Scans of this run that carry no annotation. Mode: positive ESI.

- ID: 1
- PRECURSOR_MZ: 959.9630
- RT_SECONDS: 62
No.|M/Z|RA
1|643.973|7
2|670.722|6
3|725.567|8
4|726.650|6
5|762.898|6
6|774.475|6
7|776.598|7
8|778.535|6
9|793.590|6
10|824.099|8
11|884.101|7
12|958.071|5
13|959.976|100

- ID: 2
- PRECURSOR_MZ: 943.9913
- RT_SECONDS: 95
No.|M/Z|RA
1|166.090|7
2|273.151|6
3|341.102|7
4|510.789|6
5|538.777|9
6|575.787|6
7|579.384|7
8|655.474|7
9|694.825|7
10|704.677|7
11|820.013|6
12|820.236|7
13|821.650|6
14|854.892|6
15|855.265|11
16|872.021|6
17|928.539|5
18|929.356|5
19|943.993|100

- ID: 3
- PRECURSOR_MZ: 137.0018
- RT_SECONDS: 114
No.|M/Z|RA
1|91.016|8
2|97.995|26
3|106.969|10
4|106.998|54
5|107.998|8
6|116.006|100
7|116.140|7
8|116.966|10
9|116.994|12
10|117.013|11
11|121.043|8
12|121.058|10
13|123.987|13
14|125.004|12
15|128.018|12
16|130.983|7
17|134.952|9
18|134.983|10

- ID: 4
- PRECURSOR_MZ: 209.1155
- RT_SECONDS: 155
No.|M/Z|RA
1|88.951|9
2|96.945|9
3|97.991|8
4|98.976|9
5|121.102|9
6|122.063|10
7|135.120|9
8|139.077|9
9|141.944|9
10|145.067|9
11|147.040|9
12|147.079|9
13|148.123|9
14|148.955|8
15|149.018|8
16|149.051|8
17|150.021|10
18|150.956|9
19|151.095|9
20|157.049|8
21|163.077|8
22|166.113|8
23|169.073|9
24|175.115|10
25|181.129|8
26|184.967|18
27|184.986|12
28|186.962|13
29|187.029|9
30|188.141|9
31|191.137|9
32|193.091|11
33|199.037|8
34|206.968|9
35|207.096|10
36|209.115|100

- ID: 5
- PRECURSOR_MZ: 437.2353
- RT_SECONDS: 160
No.|M/Z|RA
1|103.903|2
2|119.082|2
3|126.996|2
4|138.070|2
5|154.971|2
6|161.935|2
7|171.064|2
8|183.100|2
9|195.070|3
10|199.093|3
11|208.098|2
12|209.113|10
13|239.091|2
14|240.058|2
15|241.071|2
16|255.050|5
17|265.138|2
18|269.205|2
19|275.122|2
20|282.031|2
21|284.128|2
22|285.105|2
23|290.996|3
24|295.187|2
25|297.201|2
26|311.108|3
27|329.899|2
28|343.112|2
29|371.143|2
30|379.839|3
31|383.268|2
32|387.140|2
33|390.971|2
34|410.001|2
35|434.210|5
36|437.235|100

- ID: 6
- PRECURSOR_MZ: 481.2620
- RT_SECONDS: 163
No.|M/Z|RA
1|69.941|5
2|131.084|5
3|132.024|5
4|136.971|5
5|143.092|4
6|147.064|5
7|181.019|5
8|182.982|4
9|193.115|5
10|228.077|6
11|235.091|6
12|236.130|4
13|237.119|5
14|239.051|4
15|241.102|5
16|249.119|5
17|256.056|5
18|257.114|5
19|272.888|5
20|273.108|4
21|293.135|4
22|310.032|4
23|311.109|5
24|323.156|5
25|357.162|6
26|361.085|6
27|362.956|4
28|363.965|4
29|381.171|4
30|389.167|4
31|408.097|4
32|409.159|6
33|432.170|4
34|446.195|4
35|456.189|4
36|481.263|100

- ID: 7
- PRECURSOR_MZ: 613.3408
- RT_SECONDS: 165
No.|M/Z|RA
1|121.102|6
2|143.101|6
3|144.055|6
4|164.037|5
5|175.157|5
6|223.132|5
7|224.127|6
8|236.121|5
9|237.047|5
10|253.147|6
11|256.091|5
12|355.097|5
13|358.175|5
14|361.176|6
15|365.098|5
16|373.074|5
17|436.099|5
18|458.099|5
19|459.237|5
20|478.209|6
21|488.259|5
22|488.479|6
23|534.120|5
24|561.213|5
25|564.551|9
26|571.129|5
27|577.009|5
28|584.718|5
29|585.127|6
30|595.286|5
31|610.184|5
32|610.314|10
33|611.242|8
34|611.320|16
35|611.817|10
36|613.340|100

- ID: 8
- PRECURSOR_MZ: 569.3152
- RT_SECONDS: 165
No.|M/Z|RA
1|77.930|5
2|106.038|6
3|153.024|7
4|154.043|5
5|160.087|7
6|187.116|5
7|195.120|6
8|197.113|6
9|222.111|5
10|229.052|5
11|239.005|5
12|242.089|6
13|248.915|5
14|259.151|6
15|273.115|6
16|315.053|5
17|325.137|6
18|365.094|6
19|370.120|5
20|377.175|6
21|378.154|6
22|416.105|5
23|468.126|6
24|488.118|6
25|488.206|6
26|492.215|6
27|493.117|5
28|505.933|6
29|517.544|5
30|519.688|6
31|527.106|5
32|545.491|6
33|566.267|6
34|567.303|14
35|567.790|6
36|569.314|100

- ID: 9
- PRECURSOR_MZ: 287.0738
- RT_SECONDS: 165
No.|M/Z|RA
1|100.116|4
2|108.112|4
3|109.099|4
4|119.093|4
5|121.066|5
6|124.988|4
7|142.082|5
8|144.105|4
9|147.122|7
10|148.072|4
11|151.075|7
12|155.102|4
13|160.084|6
14|169.123|4
15|171.061|5
16|172.071|4
17|176.982|4
18|189.076|4
19|191.105|6
20|197.051|4
21|207.135|10
22|209.116|100
23|210.119|8
24|213.031|4
25|214.262|4
26|223.097|4
27|227.275|4
28|246.103|5
29|249.091|6
30|264.028|4
31|269.058|4
32|269.091|4
33|271.181|4
34|285.133|9
35|285.171|15
36|287.074|16

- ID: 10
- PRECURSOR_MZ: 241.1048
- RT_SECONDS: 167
No.|M/Z|RA
1|53.961|3
2|93.071|3
3|95.052|4
4|109.097|4
5|110.978|3
6|119.086|4
7|122.110|3
8|123.119|3
9|127.110|3
10|130.026|3
11|133.106|3
12|137.061|3
13|138.028|3
14|144.062|3
15|152.075|4
16|153.055|4
17|155.062|4
18|159.026|3
19|159.119|4
20|162.974|10
21|163.111|3
22|164.108|4
23|167.066|5
24|177.054|3
25|177.129|4
26|180.983|5
27|181.121|5
28|195.099|3
29|205.121|8
30|207.137|4
31|208.104|4
32|222.110|3
33|223.133|4
34|239.089|38
35|239.127|9
36|241.105|100

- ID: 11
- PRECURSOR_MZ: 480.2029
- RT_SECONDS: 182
No.|M/Z|RA
1|117.071|7
2|123.064|7
3|148.092|7
4|159.083|7
5|188.080|7
6|197.129|7
7|200.128|7
8|202.122|10
9|208.021|7
10|210.150|7
11|227.141|10
12|235.142|15
13|242.126|8
14|251.128|19
15|255.124|10
16|267.113|7
17|269.155|12
18|273.043|7
19|281.137|9
20|283.165|13
21|294.110|11
22|301.180|24
23|310.148|8
24|331.688|7
25|366.137|10
26|366.209|9
27|381.249|7
28|383.108|8
29|415.208|10
30|430.175|7
31|447.194|7
32|448.194|7
33|477.922|7
34|478.203|8
35|478.255|28
36|480.203|100

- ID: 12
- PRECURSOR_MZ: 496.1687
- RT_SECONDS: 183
No.|M/Z|RA
1|137.060|7
2|138.027|7
3|159.013|8
4|171.111|7
5|180.034|7
6|202.120|14
7|213.139|7
8|217.082|6
9|221.050|7
10|251.128|12
11|267.113|10
12|269.113|6
13|273.094|5
14|277.110|7
15|282.141|6
16|283.135|9
17|285.116|10
18|286.124|7
19|303.126|9
20|314.135|5
21|317.146|6
22|328.048|8
23|400.250|7
24|413.138|7
25|419.241|5
26|432.214|9
27|433.223|7
28|452.185|6
29|464.143|7
30|477.185|7
31|478.163|17
32|481.263|6
33|493.242|8
34|493.295|8
35|494.255|100
36|496.170|77

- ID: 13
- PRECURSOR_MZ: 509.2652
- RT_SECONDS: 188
No.|M/Z|RA
1|117.071|16
2|135.082|16
3|143.082|17
4|145.065|16
5|148.116|20
6|151.076|22
7|157.099|16
8|161.055|25
9|163.082|16
10|174.092|17
11|228.157|16
12|240.117|16
13|245.116|23
14|256.129|26
15|262.108|19
16|269.137|46
17|279.097|30
18|288.124|34
19|289.125|18
20|303.189|21
21|327.118|16
22|328.222|24
23|364.850|18
24|365.184|16
25|373.189|20
26|398.254|16
27|400.246|26
28|403.482|16
29|426.259|17
30|464.190|21
31|491.708|16
32|492.251|19
33|506.314|20
34|507.088|16
35|507.262|20
36|509.266|100

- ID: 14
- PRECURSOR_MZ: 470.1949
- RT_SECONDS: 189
No.|M/Z|RA
1|121.102|10
2|128.113|10
3|134.107|9
4|139.950|22
5|145.098|9
6|149.102|11
7|157.051|9
8|167.107|16
9|175.076|9
10|179.037|9
11|179.072|9
12|183.135|11
13|205.126|10
14|209.038|9
15|224.144|10
16|228.113|9
17|242.098|11
18|247.159|10
19|258.122|15
20|266.118|9
21|269.140|9
22|277.849|10
23|285.105|10
24|310.141|10
25|311.137|10
26|355.701|11
27|358.161|15
28|360.200|13
29|382.108|13
30|407.184|9
31|409.288|9
32|413.282|14
33|431.301|13
34|440.192|11
35|467.187|12
36|470.192|100

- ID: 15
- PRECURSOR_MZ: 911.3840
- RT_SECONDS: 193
No.|M/Z|RA
1|119.866|8
2|125.061|7
3|135.113|7
4|163.115|8
5|202.121|7
6|209.015|7
7|221.077|7
8|244.109|8
9|259.138|9
10|287.087|7
11|355.172|7
12|390.196|7
13|398.212|7
14|432.153|8
15|441.201|7
16|448.216|15
17|464.181|31
18|465.182|13
19|466.189|7
20|470.053|7
21|470.193|92
22|470.297|8
23|471.197|19
24|472.118|8
25|472.195|11
26|485.157|7
27|486.174|12
28|489.231|7
29|504.175|7
30|521.286|10
31|549.289|7
32|568.129|13
33|715.857|7
34|907.444|8
35|909.468|8
36|911.383|100

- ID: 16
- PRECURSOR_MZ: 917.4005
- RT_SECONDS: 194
No.|M/Z|RA
1|99.047|6
2|135.088|5
3|161.136|6
4|188.114|6
5|232.180|7
6|291.054|8
7|344.211|6
8|378.242|5
9|394.202|5
10|397.951|6
11|404.025|6
12|417.193|7
13|419.212|6
14|431.200|5
15|431.249|5
16|434.940|5
17|445.186|7
18|448.214|7
19|449.218|9
20|454.180|6
21|464.173|10
22|466.194|5
23|470.196|100
24|471.199|29
25|472.197|7
26|478.165|7
27|489.209|6
28|532.323|6
29|677.983|10
30|789.990|10
31|790.982|6
32|911.384|7
33|913.380|11
34|914.396|9
35|915.378|11
36|917.405|35

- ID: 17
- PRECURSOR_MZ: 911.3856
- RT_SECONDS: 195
No.|M/Z|RA
1|120.053|8
2|135.081|10
3|173.038|9
4|213.161|8
5|215.066|8
6|238.958|8
7|271.174|8
8|341.204|8
9|369.212|10
10|371.163|8
11|390.208|8
12|391.152|8
13|400.230|9
14|421.199|8
15|429.028|8
16|432.022|14
17|445.186|14
18|445.538|9
19|448.215|22
20|464.183|41
21|465.183|11
22|470.194|100
23|471.195|38
24|472.188|20
25|474.226|9
26|486.154|9
27|490.160|10
28|491.170|9
29|508.878|8
30|547.230|8
31|557.301|8
32|570.130|8
33|609.200|8
34|825.498|9
35|896.467|10
36|911.383|80

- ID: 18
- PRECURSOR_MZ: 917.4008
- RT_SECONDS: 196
No.|M/Z|RA
1|81.899|10
2|109.062|10
3|145.067|10
4|177.093|10
5|211.155|12
6|239.149|12
7|270.244|10
8|327.132|10
9|363.179|10
10|400.251|11
11|413.295|12
12|448.217|19
13|464.183|32
14|467.244|11
15|470.195|100
16|471.207|19
17|472.204|13
18|472.273|12
19|478.165|10
20|480.174|15
21|487.168|17
22|488.227|16
23|499.239|10
24|505.222|11
25|518.237|10
26|522.241|19
27|527.274|10
28|545.965|11
29|563.704|11
30|616.048|10
31|677.974|17
32|685.772|15
33|760.540|11
34|789.993|21
35|790.987|16
36|917.394|31

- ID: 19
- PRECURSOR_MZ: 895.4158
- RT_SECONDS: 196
No.|M/Z|RA
1|85.109|13
2|147.078|12
3|150.069|10
4|170.014|10
5|191.109|10
6|271.131|11
7|283.152|10
8|291.179|10
9|293.128|10
10|308.044|11
11|346.059|12
12|347.158|16
13|416.217|12
14|417.235|10
15|421.170|10
16|441.173|10
17|446.251|11
18|448.213|17
19|449.205|10
20|460.217|14
21|462.287|10
22|465.273|11
23|466.175|10
24|468.190|12
25|470.190|100
26|470.341|10
27|471.200|32
28|475.184|16
29|493.240|10
30|493.271|10
31|504.294|18
32|507.246|17
33|515.196|11
34|519.098|10
35|580.106|13
36|744.689|10

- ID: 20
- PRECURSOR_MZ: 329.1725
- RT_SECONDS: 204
No.|M/Z|RA
1|64.945|3
2|107.086|5
3|125.059|5
4|135.079|3
5|136.094|4
6|158.094|3
7|161.097|3
8|161.132|5
9|163.110|4
10|171.069|3
11|177.055|3
12|188.147|3
13|189.090|5
14|201.124|3
15|203.103|4
16|207.096|3
17|213.095|4
18|218.152|3
19|222.161|3
20|225.167|3
21|231.226|3
22|249.086|3
23|249.147|6
24|251.092|4
25|251.128|4
26|269.104|5
27|270.015|3
28|273.143|3
29|291.194|4
30|292.199|5
31|311.152|4
32|313.191|5
33|315.197|6
34|327.160|12
35|327.238|4
36|329.172|100

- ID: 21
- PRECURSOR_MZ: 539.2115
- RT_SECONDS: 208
No.|M/Z|RA
1|95.053|8
2|134.090|8
3|150.983|8
4|161.098|8
5|171.137|14
6|179.093|8
7|199.098|8
8|201.134|7
9|202.122|8
10|211.095|8
11|212.108|9
12|231.023|7
13|245.130|7
14|247.072|8
15|263.130|7
16|280.162|8
17|283.115|7
18|317.131|8
19|326.118|7
20|350.275|7
21|363.141|8
22|369.174|9
23|379.113|8
24|389.163|8
25|414.174|9
26|436.718|7
27|480.470|14
28|493.252|8
29|498.493|8
30|506.268|8
31|507.256|8
32|507.493|8
33|519.507|9
34|536.284|13
35|537.257|15
36|539.212|100

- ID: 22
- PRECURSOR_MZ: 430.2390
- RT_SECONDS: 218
No.|M/Z|RA
1|161.045|2
2|161.132|2
3|171.036|3
4|187.023|2
5|198.109|2
6|205.083|2
7|207.104|2
8|226.954|2
9|229.010|2
10|233.155|2
11|235.210|2
12|240.104|2
13|247.094|2
14|285.131|2
15|296.686|2
16|301.111|2
17|317.164|2
18|329.173|2
19|330.763|2
20|332.003|2
21|336.229|2
22|344.251|3
23|348.155|2
24|349.004|2
25|354.181|2
26|355.187|8
27|366.239|11
28|369.270|2
29|383.223|2
30|387.171|2
31|388.170|2
32|396.190|3
33|396.219|2
34|398.196|4
35|428.208|3
36|430.239|100

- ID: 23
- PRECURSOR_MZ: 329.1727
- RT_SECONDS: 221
No.|M/Z|RA
1|95.088|4
2|99.113|3
3|109.064|3
4|115.038|3
5|135.082|5
6|139.110|3
7|145.108|4
8|147.114|4
9|152.995|4
10|155.000|4
11|161.027|4
12|179.109|3
13|201.128|4
14|207.138|6
15|233.157|3
16|235.113|4
17|235.140|4
18|236.142|3
19|243.116|4
20|251.169|5
21|255.168|4
22|264.230|5
23|267.112|3
24|280.089|4
25|287.161|3
26|292.217|4
27|298.221|3
28|299.177|4
29|309.051|3
30|313.071|3
31|322.111|4
32|323.696|3
33|327.108|7
34|327.153|3
35|327.190|6
36|329.172|100

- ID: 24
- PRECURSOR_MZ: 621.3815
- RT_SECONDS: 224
No.|M/Z|RA
1|150.084|3
2|189.016|3
3|201.061|3
4|201.081|3
5|207.031|3
6|207.094|3
7|215.151|3
8|220.098|3
9|223.034|3
10|237.113|3
11|245.136|3
12|253.121|3
13|255.104|3
14|263.120|3
15|274.204|4
16|275.197|3
17|280.789|3
18|296.086|3
19|309.244|3
20|315.156|3
21|322.211|3
22|330.189|8
23|333.162|6
24|333.204|50
25|334.205|16
26|335.167|3
27|337.228|4
28|338.217|6
29|342.289|3
30|347.145|4
31|427.159|3
32|440.206|3
33|501.300|3
34|550.677|3
35|588.907|3
36|621.383|100

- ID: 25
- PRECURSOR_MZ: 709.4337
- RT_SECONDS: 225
No.|M/Z|RA
1|144.150|4
2|169.102|4
3|175.112|4
4|213.095|5
5|230.101|4
6|230.125|4
7|283.162|4
8|297.104|4
9|301.298|6
10|311.193|4
11|323.270|4
12|326.178|5
13|333.208|6
14|338.212|13
15|340.157|5
16|346.141|5
17|347.186|4
18|347.223|4
19|365.192|6
20|367.215|7
21|383.241|6
22|393.225|4
23|397.192|5
24|401.162|5
25|433.128|4
26|437.196|5
27|438.188|4
28|460.248|5
29|501.256|5
30|509.381|4
31|536.971|5
32|551.293|5
33|552.341|4
34|562.358|5
35|705.347|5
36|709.433|100

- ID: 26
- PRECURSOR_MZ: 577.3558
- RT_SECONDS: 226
No.|M/Z|RA
1|137.129|2
2|159.123|2
3|235.127|2
4|239.057|2
5|257.146|2
6|263.122|4
7|265.174|2
8|275.189|2
9|277.108|2
10|279.140|2
11|284.977|2
12|287.149|2
13|287.183|2
14|289.047|2
15|289.167|2
16|290.124|2
17|294.138|2
18|307.182|2
19|311.182|4
20|319.189|2
21|333.201|10
22|334.212|6
23|337.223|2
24|338.214|3
25|375.222|3
26|386.221|2
27|419.224|3
28|421.236|2
29|430.526|2
30|449.208|2
31|490.196|2
32|556.704|2
33|573.443|2
34|575.248|2
35|575.311|3
36|577.354|100

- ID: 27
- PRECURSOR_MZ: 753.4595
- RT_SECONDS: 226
No.|M/Z|RA
1|135.118|3
2|179.071|4
3|190.038|3
4|231.177|3
5|245.142|3
6|273.082|3
7|273.124|3
8|283.092|3
9|315.155|3
10|333.212|3
11|338.212|23
12|339.215|4
13|340.200|3
14|341.223|5
15|346.241|3
16|377.214|3
17|397.444|3
18|403.666|3
19|408.241|3
20|416.827|3
21|437.134|3
22|437.193|21
23|438.196|8
24|439.202|6
25|440.206|5
26|442.191|3
27|444.222|4
28|453.179|3
29|496.083|3
30|527.247|3
31|599.167|3
32|608.778|3
33|690.341|3
34|749.362|3
35|751.374|3
36|753.459|100

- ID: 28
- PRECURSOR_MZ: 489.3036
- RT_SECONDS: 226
No.|M/Z|RA
1|145.098|4
2|160.109|3
3|161.095|3
4|164.075|3
5|165.088|3
6|171.114|5
7|172.005|4
8|183.019|4
9|185.158|3
10|196.035|3
11|201.106|3
12|201.132|3
13|212.099|3
14|222.152|3
15|223.114|3
16|227.080|3
17|257.187|4
18|269.111|3
19|277.149|3
20|283.138|3
21|291.988|3
22|314.170|3
23|331.180|3
24|333.204|3
25|336.139|4
26|348.151|3
27|350.215|3
28|416.238|3
29|422.196|3
30|445.269|3
31|446.205|4
32|458.384|3
33|469.315|3
34|484.256|4
35|487.305|3
36|489.303|100

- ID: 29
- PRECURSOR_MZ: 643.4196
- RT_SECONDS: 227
No.|M/Z|RA
1|185.154|23
2|235.130|6
3|315.159|4
4|331.180|4
5|333.203|100
6|334.209|26
7|335.208|5
8|356.182|3
9|357.198|3
10|643.423|4

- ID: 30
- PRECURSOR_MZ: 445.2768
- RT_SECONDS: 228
No.|M/Z|RA
1|123.957|2
2|135.080|3
3|136.112|2
4|143.032|2
5|162.053|2
6|162.985|2
7|165.124|2
8|171.116|2
9|175.083|2
10|192.097|2
11|201.126|2
12|202.081|2
13|215.066|2
14|229.148|2
15|237.113|2
16|245.151|3
17|247.207|2
18|249.123|2
19|283.144|2
20|304.182|2
21|310.149|2
22|327.708|2
23|330.210|3
24|375.173|2
25|384.211|2
26|391.183|3
27|396.171|2
28|413.194|2
29|413.244|9
30|414.188|3
31|415.258|4
32|421.174|2
33|426.193|2
34|436.186|2
35|443.244|3
36|445.277|100

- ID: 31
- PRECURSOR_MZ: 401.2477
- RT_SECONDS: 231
No.|M/Z|RA
1|93.933|9
2|109.016|7
3|133.099|8
4|135.083|7
5|141.068|10
6|148.077|8
7|150.091|8
8|167.033|8
9|185.063|8
10|190.013|9
11|207.077|7
12|221.081|13
13|222.081|7
14|229.082|8
15|234.146|8
16|237.091|8
17|239.096|17
18|240.117|10
19|257.133|7
20|271.128|8
21|288.164|8
22|289.074|7
23|321.141|12
24|323.157|7
25|333.203|17
26|337.201|9
27|345.164|12
28|355.151|7
29|360.231|8
30|382.275|8
31|384.263|8
32|387.699|7
33|398.197|7
34|399.202|10
35|399.303|11
36|401.249|100

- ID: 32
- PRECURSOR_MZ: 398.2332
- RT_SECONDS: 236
No.|M/Z|RA
1|146.095|6
2|149.098|7
3|153.037|6
4|155.038|7
5|160.122|6
6|169.017|6
7|178.091|8
8|183.114|6
9|186.102|6
10|216.025|8
11|221.053|7
12|221.115|6
13|222.051|6
14|233.148|6
15|246.136|7
16|251.100|8
17|257.044|7
18|263.126|8
19|269.153|6
20|274.109|6
21|289.074|6
22|297.136|7
23|299.215|7
24|310.102|6
25|311.035|7
26|316.673|6
27|321.141|10
28|322.894|7
29|329.093|6
30|355.170|7
31|370.142|7
32|379.234|7
33|380.219|6
34|381.144|6
35|396.241|10
36|398.232|100

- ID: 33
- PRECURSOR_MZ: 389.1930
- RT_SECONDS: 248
No.|M/Z|RA
1|107.086|9
2|147.042|9
3|151.036|11
4|165.056|10
5|166.960|8
6|175.074|8
7|184.030|7
8|191.067|13
9|199.069|11
10|199.093|8
11|203.119|8
12|205.084|9
13|215.109|11
14|226.987|9
15|233.154|8
16|245.106|10
17|259.875|9
18|273.152|7
19|287.156|15
20|291.118|10
21|298.155|7
22|299.969|8
23|301.118|8
24|303.120|100
25|304.124|17
26|311.184|12
27|314.047|7
28|343.150|34
29|345.146|8
30|346.178|7
31|347.145|8
32|349.664|9
33|370.181|8
34|371.190|9
35|372.199|8
36|389.193|36

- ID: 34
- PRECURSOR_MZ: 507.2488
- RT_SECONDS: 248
No.|M/Z|RA
1|131.063|8
2|145.065|9
3|163.077|9
4|168.053|8
5|185.017|9
6|185.132|11
7|202.117|8
8|203.124|8
9|211.147|8
10|220.083|10
11|227.092|8
12|235.149|8
13|239.108|11
14|253.048|9
15|257.111|12
16|264.167|9
17|270.149|10
18|293.166|9
19|309.216|8
20|344.211|8
21|349.162|8
22|358.231|10
23|371.169|8
24|384.211|8
25|389.056|9
26|390.172|8
27|414.198|14
28|421.199|8
29|477.260|8
30|478.178|9
31|478.248|10
32|489.235|11
33|498.377|9
34|504.256|12
35|505.274|14
36|507.245|100

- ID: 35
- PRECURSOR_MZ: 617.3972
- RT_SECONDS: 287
No.|M/Z|RA
1|117.073|8
2|141.023|8
3|143.020|8
4|155.095|9
5|165.045|12
6|165.114|10
7|173.014|9
8|183.138|9
9|206.130|9
10|208.101|8
11|210.113|8
12|223.159|8
13|224.118|8
14|235.124|14
15|239.091|8
16|243.087|9
17|246.156|13
18|247.162|10
19|248.014|8
20|257.111|30
21|258.118|13
22|263.162|8
23|279.134|9
24|307.159|8
25|308.170|8
26|309.203|27
27|330.185|9
28|331.184|100
29|332.193|20
30|333.204|71
31|334.205|11
32|335.196|14
33|377.229|8
34|445.249|9
35|604.538|9
36|615.400|12

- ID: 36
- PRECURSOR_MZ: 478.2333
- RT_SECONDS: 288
No.|M/Z|RA
1|111.117|2
2|119.085|2
3|146.057|2
4|150.975|2
5|155.082|3
6|163.092|2
7|163.110|2
8|213.162|2
9|241.074|2
10|243.090|2
11|245.117|2
12|260.097|2
13|260.204|2
14|275.033|2
15|281.049|2
16|293.224|2
17|306.050|2
18|308.184|3
19|311.260|3
20|317.109|2
21|341.201|2
22|344.163|2
23|357.166|2
24|370.154|2
25|380.724|2
26|393.158|2
27|399.104|2
28|399.208|2
29|405.223|2
30|409.392|3
31|413.887|2
32|447.250|3
33|451.897|2
34|471.258|3
35|476.327|2
36|478.233|100

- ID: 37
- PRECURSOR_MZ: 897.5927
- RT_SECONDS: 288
No.|M/Z|RA
1|202.922|11
2|211.061|15
3|227.099|14
4|229.073|14
5|239.096|55
6|240.097|11
7|243.089|21
8|251.095|15
9|255.088|18
10|257.107|80
11|258.108|34
12|273.099|11
13|275.115|54
14|305.148|12
15|307.157|58
16|308.161|30
17|325.167|100
18|326.170|29
19|331.190|20
20|343.179|58
21|344.179|12
22|437.220|11
23|440.228|13
24|451.224|16
25|478.229|19
26|479.246|12
27|479.284|12
28|480.233|12
29|505.299|11
30|507.301|41
31|508.301|12
32|575.365|24
33|609.360|14
34|611.378|97
35|612.385|43
36|613.388|22

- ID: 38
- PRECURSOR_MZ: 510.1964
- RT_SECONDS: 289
No.|M/Z|RA
1|121.104|7
2|128.057|7
3|148.071|7
4|159.081|12
5|164.930|8
6|165.096|9
7|175.102|7
8|178.120|8
9|188.119|7
10|222.072|7
11|231.107|7
12|234.090|17
13|237.098|7
14|256.081|7
15|259.042|7
16|265.116|7
17|265.171|8
18|275.109|7
19|277.136|7
20|318.111|11
21|329.144|8
22|331.238|7
23|358.236|10
24|364.676|7
25|366.159|8
26|366.239|10
27|380.220|9
28|382.198|9
29|384.208|8
30|387.218|7
31|398.228|25
32|399.232|10
33|412.127|7
34|507.799|9
35|508.198|24
36|510.196|100

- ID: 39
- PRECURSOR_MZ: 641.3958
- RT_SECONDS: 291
No.|M/Z|RA
1|123.044|7
2|172.089|6
3|205.118|10
4|207.098|12
5|207.155|7
6|227.100|7
7|228.102|14
8|246.159|47
9|257.721|7
10|259.141|7
11|265.109|7
12|287.168|12
13|294.220|6
14|297.143|10
15|309.198|14
16|316.206|6
17|331.185|32
18|332.182|8
19|332.670|9
20|333.201|100
21|334.206|39
22|335.218|17
23|337.164|7
24|338.184|11
25|341.212|10
26|344.130|7
27|353.177|10
28|353.209|7
29|355.188|36
30|356.193|13
31|357.146|19
32|357.187|11
33|390.991|7
34|406.181|8
35|621.341|6
36|639.376|11

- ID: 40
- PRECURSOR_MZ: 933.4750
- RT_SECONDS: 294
No.|M/Z|RA
1|478.234|100
2|479.237|28
3|480.230|33
4|481.234|7

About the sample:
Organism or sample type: Cyanobacteria
MS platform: maXis
Preparation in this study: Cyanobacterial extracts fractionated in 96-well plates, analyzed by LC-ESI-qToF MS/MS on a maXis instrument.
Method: LC-ESI-qToF MS/MS, maXis
Project: Cyanobacteria
Accession: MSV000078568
